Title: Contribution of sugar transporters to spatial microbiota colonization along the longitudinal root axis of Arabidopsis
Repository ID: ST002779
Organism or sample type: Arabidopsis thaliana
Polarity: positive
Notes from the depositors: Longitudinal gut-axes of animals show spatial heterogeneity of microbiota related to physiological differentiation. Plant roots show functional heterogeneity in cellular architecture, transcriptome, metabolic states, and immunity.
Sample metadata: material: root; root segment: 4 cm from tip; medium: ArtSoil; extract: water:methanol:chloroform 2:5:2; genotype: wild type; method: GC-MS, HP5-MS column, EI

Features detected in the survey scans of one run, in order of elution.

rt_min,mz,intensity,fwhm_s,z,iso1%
20.63,149.054,1.7e4,3,-,-
20.63,326.972,1.6e4,2,-,-
20.63,324.987,1.2e4,2,1,36
20.63,265.024,1.0e4,2,1,28
20.63,279.070,8.6e3,2,-,-
20.63,399.005,8.4e3,2,-,-
20.63,339.039,8.2e3,2,1,31
20.63,475.002,7.9e3,2,1,44
20.63,577.121,6.3e3,2,1,57
20.63,489.055,6.3e3,2,1,48
20.63,534.970,5.1e3,2,1,47
20.63,133.048,5.0e3,3,-,-
20.63,458.972,4.7e3,2,1,45
20.63,191.012,4.7e3,2,-,-
20.63,413.054,4.4e3,2,-,-
20.63,225.044,3.9e3,2,-,-
20.63,359.060,3.9e3,2,-,-
20.63,507.100,3.9e3,2,1,31
20.63,400.005,3.8e3,2,-,-
20.63,145.085,3.8e3,2,-,-
20.63,651.140,3.4e3,2,1,59
20.63,131.067,3.3e3,2,-,-
20.63,280.072,3.1e3,2,-,-
20.63,353.088,3.1e3,2,1,38
20.63,131.036,5.5e3,45,-,-
20.63,299.068,3.5e3,3,-,-
20.63,248.986,3.5e3,2,-,-
20.63,487.072,2.5e3,2,-,-
20.64,299.065,3.3e3,2,-,-
20.71,405.079,2.8e3,31,1,43
20.71,133.018,3.9e3,5,-,-
20.71,218.103,2.5e3,5,-,-
20.72,277.128,2.9e3,1,1,27
20.72,205.093,3.8e3,1,1,22
20.73,361.166,5.4e3,3,1,37
20.76,327.028,3.7e3,1,-,-
20.78,331.060,2.4e3,15,-,-
20.79,327.031,4.0e3,2,-,-
20.83,218.103,2.7e3,4,-,-
20.84,267.007,2.8e3,4,-,-
